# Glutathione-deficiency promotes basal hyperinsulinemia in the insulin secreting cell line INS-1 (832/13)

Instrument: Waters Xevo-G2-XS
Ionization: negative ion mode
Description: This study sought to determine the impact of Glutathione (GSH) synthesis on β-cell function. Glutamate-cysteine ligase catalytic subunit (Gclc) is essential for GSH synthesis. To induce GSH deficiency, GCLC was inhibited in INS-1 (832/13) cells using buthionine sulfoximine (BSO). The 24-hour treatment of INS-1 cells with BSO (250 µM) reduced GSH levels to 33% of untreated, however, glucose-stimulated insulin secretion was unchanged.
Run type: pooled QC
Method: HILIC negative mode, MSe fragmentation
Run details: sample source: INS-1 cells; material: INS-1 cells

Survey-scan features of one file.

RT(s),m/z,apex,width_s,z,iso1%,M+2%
515,195.049,3.6e3,98,-,-,-
515,306.074,2.8e3,9,-,-,-
516,190.071,5.3e3,92,-,-,-
518,154.061,4.5e3,48,-,-,-
519,449.158,8.8e3,80,1,34,-
519,273.889,6.0e3,28,-,-,-
519,146.045,4.9e3,71,-,-,-
519,180.066,2.9e3,92,-,-,-
519,426.021,2.5e3,23,-,-,-
519,161.043,2.3e3,76,-,-,-
520,203.103,4.4e3,61,-,-,-
520,244.958,4.3e3,17,-,-,-
520,292.140,3.2e3,32,-,-,-
520,522.212,3.1e3,49,1,37,-
520,573.224,2.7e3,58,-,-,-
520,288.908,2.2e3,27,-,-,-
520,278.124,2.2e3,42,-,-,-
520,188.093,2.1e3,61,-,-,-
521,280.101,1.3e4,8,1,16,-
521,309.102,7.3e3,93,-,-,-
521,266.087,5.3e3,46,-,-,-
521,496.159,4.1e3,71,-,-,-
521,176.055,3.0e3,86,-,-,-
521,335.083,2.4e3,8,-,-,-
521,593.249,2.2e3,31,-,-,-
522,469.203,7.9e3,55,-,-,-
522,118.049,3.5e3,52,-,-,-
522,240.870,2.5e3,32,-,-,-
524,398.120,9.1e3,40,-,-,-
524,431.149,6.0e3,70,1,34,21
524,217.119,5.0e3,46,-,-,-
524,451.172,3.4e3,71,1,38,-
524,363.111,2.5e3,50,1,38,-
524,470.152,2.2e3,21,-,-,-
524,379.108,2.2e3,90,-,-,-
525,540.188,4.4e3,55,-,-,-
525,380.137,3.1e3,79,-,-,-
525,567.199,3.0e3,35,1,37,-
525,306.080,2.3e3,50,-,-,-
526,141.016,7.8e3,94,-,-,-
526,215.075,2.3e3,14,-,-,-
526,310.100,2.3e3,51,-,-,-
527,280.105,1.4e4,9,-,-,-
527,217.004,6.4e3,15,-,-,-
527,116.070,3.3e3,94,-,-,-
528,256.237,2.8e3,18,-,-,-
528,513.179,2.8e3,39,-,-,-
528,611.224,2.5e3,11,1,41,-
528,242.101,2.3e3,21,-,-,-
529,316.114,3.2e3,64,-,-,-
529,399.120,2.4e3,46,-,-,-
529,393.121,2.3e3,57,-,-,-
530,683.264,5.6e3,7,1,42,-
531,312.895,3.5e3,7,-,-,-
532,363.114,2.7e3,19,-,-,-
535,425.124,4.9e3,17,-,-,-
535,240.870,2.5e3,11,-,-,-
537,276.876,2.4e3,11,-,-,-
538,265.146,7.0e3,56,-,-,-
539,248.079,2.3e3,25,-,-,-
540,265.149,6.9e3,9,-,-,-
540,283.263,2.3e3,9,-,-,-
541,250.980,4.3e3,32,-,-,-
542,136.938,1.0e4,4,-,-,-
542,592.218,7.8e3,7,-,-,-
542,600.233,2.1e3,6,-,-,-
543,346.975,4.4e3,97,-,-,-
543,184.994,4.4e3,81,-,-,-
543,235.916,2.4e3,38,-,-,-
545,238.094,3.7e3,31,-,-,-
547,307.114,1.3e4,32,-,-,-
547,540.194,3.5e3,8,-,-,-
547,268.128,2.3e3,19,-,-,-
548,315.938,2.8e3,37,-,-,-
549,371.105,6.5e3,77,-,-,-
549,316.929,3.9e3,30,1,30,-
549,266.087,3.7e3,21,-,-,-
549,373.103,2.5e3,58,-,-,-
549,292.140,2.2e3,32,-,-,-
550,166.983,7.2e3,89,1,16,9
550,222.034,2.3e3,8,-,-,-
551,274.879,1.3e4,10,-,-,-
551,215.075,2.5e3,11,-,-,-
552,363.112,2.8e3,33,-,-,-
553,442.142,5.1e3,64,1,33,-
554,265.149,7.9e3,7,-,-,-
555,398.119,8.5e3,28,-,-,-
556,278.930,3.5e3,35,-,-,-
556,256.237,2.9e3,21,-,-,-
557,273.889,6.2e3,35,-,-,-
557,335.080,2.4e3,64,-,-,-
557,573.227,2.2e3,23,-,-,-
557,180.840,2.2e3,54,-,-,-
558,315.938,2.7e3,16,-,-,-
559,214.913,9.5e3,27,1,20,-
559,217.119,2.8e3,17,-,-,-
560,274.883,1.3e4,41,-,-,-
560,178.982,6.4e3,81,-,-,-
560,255.880,3.7e3,31,-,-,-
560,256.233,2.9e3,16,-,-,-
560,567.195,2.6e3,18,1,36,-
560,237.870,2.5e3,62,-,-,-
561,177.902,6.8e3,70,-,-,-
561,272.883,4.6e3,60,-,-,-
562,244.961,6.2e3,44,-,-,-
562,252.924,2.6e3,29,-,-,-
563,155.946,8.9e3,66,-,-,-
563,181.024,3.5e3,95,-,-,-
563,513.179,2.6e3,27,-,-,-
563,202.027,2.4e3,40,-,-,-
563,242.101,2.4e3,32,-,-,-
564,197.994,8.2e3,66,-,-,-
564,156.943,7.1e3,67,-,-,-
564,278.927,3.7e3,5,-,-,-
564,227.004,2.2e3,23,-,-,-
565,274.879,1.4e4,7,-,-,-
565,217.004,6.7e3,23,-,-,-
565,469.156,5.2e3,11,-,-,-
565,195.906,4.2e3,67,-,-,-
565,99.924,3.4e3,78,-,-,-
565,235.916,2.5e3,16,-,-,-
565,248.076,2.2e3,6,-,-,-
566,221.028,7.8e3,14,-,-,-
568,276.876,3.0e3,16,-,-,-
568,373.100,2.8e3,27,-,-,-
570,194.906,2.3e4,61,-,-,-
570,451.177,2.8e3,11,-,-,-
571,444.139,2.2e3,46,-,-,-
572,196.993,6.3e4,67,-,-,-
572,173.956,2.6e4,59,-,-,-
572,234.917,2.3e4,56,-,-,-
572,256.962,2.1e4,12,-,-,-
572,258.918,6.3e3,13,-,-,-
572,198.991,5.3e3,65,-,-,-
572,257.960,3.9e3,49,-,-,-
572,278.930,3.9e3,13,-,-,-
572,400.103,2.3e3,25,-,-,-
573,292.892,4.7e4,48,-,-,-
573,233.923,1.5e4,55,-,-,-
573,370.868,1.2e4,42,1,26,-
573,310.901,1.1e4,49,1,20,-
573,294.885,9.4e3,57,-,-,-
573,293.891,8.7e3,48,-,-,-
573,352.858,6.5e3,44,-,-,-
573,258.922,5.9e3,18,-,-,-
573,316.927,5.5e3,35,-,-,-
573,250.980,5.5e3,37,-,-,-
573,304.928,5.3e3,57,1,26,-
573,334.938,4.8e3,51,-,-,-
573,313.931,4.7e3,78,-,-,-
573,275.882,3.8e3,57,-,-,-
573,364.890,3.7e3,35,-,-,-
573,328.959,3.0e3,56,1,23,-
573,335.901,2.4e3,32,-,-,-
573,430.835,2.3e3,46,-,-,-
574,336.898,8.4e3,53,-,-,-
574,300.967,3.3e3,80,-,-,-
574,337.897,2.2e3,33,-,-,-
574,391.907,2.1e3,52,-,-,-
575,208.934,1.5e4,46,-,-,-
575,286.914,1.4e4,56,-,-,-
576,286.910,1.5e4,14,1,17,38
576,210.930,6.7e3,68,-,-,-
578,319.011,2.5e3,73,-,-,-
579,214.913,9.6e3,5,-,-,-
582,297.152,2.3e4,16,1,18,6
582,421.225,1.1e4,12,1,22,-
582,309.174,4.3e3,13,-,-,-
582,403.196,2.9e3,14,1,33,-
582,397.224,2.7e3,16,-,-,-
582,749.438,2.3e3,11,-,-,-
583,293.180,4.5e4,11,1,15,-
583,425.258,4.1e4,11,1,20,8
583,381.230,3.4e4,11,1,20,7
583,469.284,3.4e4,12,1,22,8
583,337.204,2.6e4,11,1,17,-
583,513.309,2.4e4,12,1,24,9
583,265.146,1.5e4,21,-,-,-
583,557.335,1.3e4,12,1,30,11
583,307.195,8.8e3,11,-,-,-
583,473.282,8.1e3,12,1,30,-
583,183.009,6.8e3,13,1,14,-
583,325.512,6.6e3,6,-,-,-
583,485.220,4.7e3,12,1,34,-
583,339.535,4.2e3,6,-,-,-
583,351.219,4.1e3,12,-,-,-
583,558.335,3.6e3,9,1,40,-
583,645.390,3.5e3,13,1,40,-
583,395.246,3.0e3,11,1,28,-
583,481.333,3.0e3,15,1,38,-
583,472.288,2.8e3,11,-,-,-
583,349.204,2.2e3,5,-,-,-
584,321.209,9.5e3,11,1,18,-
584,417.209,8.3e3,12,1,29,-
584,601.362,7.3e3,14,1,30,13
584,387.153,3.4e3,13,1,28,-
584,398.232,3.3e3,12,1,43,-
584,403.190,3.0e3,11,-,-,-
584,418.210,2.4e3,8,-,-,-
584,355.318,2.2e3,12,-,-,-
